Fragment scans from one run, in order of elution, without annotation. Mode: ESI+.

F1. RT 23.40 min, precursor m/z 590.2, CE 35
+++ above 50% of base peak | 312.3 324.1 506.3 559.2 560.0
++ 10-50% | 297.8 311.3 325.2 335.2 379.2 393.4 402.2 428.9 475.7 523.9 542.1 546.4 554.1

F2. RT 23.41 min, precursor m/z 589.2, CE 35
+++ above 50% of base peak | 311.1 323.2 559.0
++ 10-50% | 167.3 332.8 347.3 401.1 417.3 476.4 497.3 505.1 523.1 541.2 570.8 575.5
+ below 10% | 321.2 341.4 443.3

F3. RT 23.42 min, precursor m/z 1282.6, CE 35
+++ above 50% of base peak | 1029.0

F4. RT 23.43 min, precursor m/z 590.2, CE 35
+++ above 50% of base peak | 181.3 323.0 436.4 523.5 541.0 560.0
++ 10-50% | 297.4 301.1 311.2 317.4 325.4 337.2 342.2 395.3 422.1 427.6 506.4 546.1

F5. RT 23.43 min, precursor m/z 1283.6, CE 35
+++ above 50% of base peak | 516.1 1107.7

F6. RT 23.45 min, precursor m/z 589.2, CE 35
+++ above 50% of base peak | 323.2 419.2 559.0
++ 10-50% | 241.0 251.3 279.3 291.2 311.4 318.1 334.9 373.1 377.2 382.4 401.2 441.4 459.4 535.6 541.2

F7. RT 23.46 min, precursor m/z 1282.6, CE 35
+++ above 50% of base peak | 1088.5 1250.7
++ 10-50% | 628.8

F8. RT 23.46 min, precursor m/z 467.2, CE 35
+++ above 50% of base peak | 305.1
+ below 10% | 225.3 304.5 387.2

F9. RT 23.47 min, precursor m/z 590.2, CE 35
+++ above 50% of base peak | 311.4 323.1 399.1 429.0 501.7 508.6 536.4 560.2
++ 10-50% | 291.7 333.8 354.1 383.8 391.3 408.5 464.0 524.4 546.4 571.7

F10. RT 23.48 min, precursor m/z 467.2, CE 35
+++ above 50% of base peak | 305.2
+ below 10% | 225.2

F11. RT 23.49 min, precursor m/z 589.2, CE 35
+++ above 50% of base peak | 311.1 323.0
++ 10-50% | 233.3 265.4 291.3 325.7 334.9 418.7 427.2 435.1 442.0 457.2 522.8 526.9 534.9 541.3 559.1 589.1

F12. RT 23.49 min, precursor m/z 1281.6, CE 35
+++ above 50% of base peak | 1023.5

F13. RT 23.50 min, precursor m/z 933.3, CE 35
+++ above 50% of base peak | 839.5
++ 10-50% | 650.5 753.0
+ below 10% | 399.0 485.2 501.4 510.4 589.4 860.5 866.2

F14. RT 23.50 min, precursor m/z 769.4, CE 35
+++ above 50% of base peak | 303.1 395.4 413.4 581.6 735.4
++ 10-50% | 285.3 294.2 417.1 472.2 482.9 491.4 543.6 607.1 639.5 656.1 659.4 738.1 747.6

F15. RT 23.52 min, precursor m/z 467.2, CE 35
+++ above 50% of base peak | 305.1
+ below 10% | 449.9

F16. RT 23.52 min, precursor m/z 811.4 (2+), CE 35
+++ above 50% of base peak | 680.4 736.5
++ 10-50% | 666.1 679.8 723.0 737.4 787.9 1164.4 1165.5 1221.6
+ below 10% | 667.0 722.3 727.6 788.5 793.1 1065.4 1066.5 1222.5

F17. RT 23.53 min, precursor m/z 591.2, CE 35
+++ above 50% of base peak | 335.3 469.9 563.6 573.2
++ 10-50% | 229.2 265.2 295.1 318.1 334.1 395.1 397.2 399.3 433.2 462.5 530.3 537.0 546.6 574.0

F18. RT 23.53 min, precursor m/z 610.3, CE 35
+++ above 50% of base peak | 397.2 448.1
++ 10-50% | 195.1 365.2 368.1 398.2 436.2 449.2 577.2
+ below 10% | 236.1 366.3 369.3 578.3 592.2

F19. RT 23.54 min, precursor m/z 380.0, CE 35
+++ above 50% of base peak | 312.0
++ 10-50% | 311.2
+ below 10% | 310.1

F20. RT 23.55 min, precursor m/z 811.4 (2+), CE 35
+++ above 50% of base peak | 680.1 736.3 736.9
++ 10-50% | 665.8 666.5 681.0 722.4 723.0 788.1 793.5 1065.4 1164.5 1165.5 1221.4 1222.5
+ below 10% | 727.7 788.9 1066.4

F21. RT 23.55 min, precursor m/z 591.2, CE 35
+++ above 50% of base peak | 321.4 516.2 572.3 573.1
++ 10-50% | 232.4 343.1 379.3 398.1 415.1 419.4 432.3 445.1 447.1 462.0 501.1 547.4 559.2 576.1

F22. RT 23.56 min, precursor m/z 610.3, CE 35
+++ above 50% of base peak | 397.2 448.2
++ 10-50% | 195.1 365.2 368.2 398.2 436.1 449.2 577.2
+ below 10% | 224.2 236.2 366.3 434.1 437.3 578.2 591.3

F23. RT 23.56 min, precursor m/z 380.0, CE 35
+++ above 50% of base peak | 311.9
++ 10-50% | 311.0
+ below 10% | 310.0

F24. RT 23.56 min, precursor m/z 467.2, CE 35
+++ above 50% of base peak | 305.1
++ 10-50% | 189.3 203.1 436.9 449.3 458.1
+ below 10% | 171.3 175.2 327.2 341.0 343.2 386.4 387.0 390.8 414.6 416.8 421.2 433.8

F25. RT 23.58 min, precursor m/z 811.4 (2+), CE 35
+++ above 50% of base peak | 680.1 736.6
++ 10-50% | 665.8 666.5 680.9 722.6 737.4 788.1 1164.4 1165.5 1221.5
+ below 10% | 727.7 793.1 794.0 994.4 1065.4 1066.4 1222.5

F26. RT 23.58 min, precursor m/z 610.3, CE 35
+++ above 50% of base peak | 397.2 448.2
++ 10-50% | 195.1 365.2 368.1 398.3 436.2 449.1 577.2
+ below 10% | 174.2 236.2 336.1 366.3 434.2 578.2 592.2

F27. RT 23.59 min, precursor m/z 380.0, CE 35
+++ above 50% of base peak | 311.9
++ 10-50% | 311.1
+ below 10% | 310.0

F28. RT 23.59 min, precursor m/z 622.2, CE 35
+++ above 50% of base peak | 374.1
++ 10-50% | 177.1
+ below 10% | 224.1 551.2 589.8

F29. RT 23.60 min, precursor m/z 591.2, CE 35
+++ above 50% of base peak | 317.7 401.0 537.3 559.3 564.8 573.4
++ 10-50% | 335.1 392.4 395.3 410.9 428.2 454.2 461.4 462.5 511.7 512.5 560.3 574.5

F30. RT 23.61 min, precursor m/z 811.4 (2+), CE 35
+++ above 50% of base peak | 736.6
++ 10-50% | 666.0 679.7 680.5 722.6 737.5 788.2 1164.4 1165.5 1221.5
+ below 10% | 666.9 727.7 793.1 994.3 1065.4 1066.4 1166.4 1222.5

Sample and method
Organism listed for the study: Spinacia oleracea
Mass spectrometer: LTQ-FT (Thermo Fisher Scientific)
Run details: treatment: normal film; cultivar: Kurohaminstarland; tissue: leaf; organism: Spinacia oleracea
Repository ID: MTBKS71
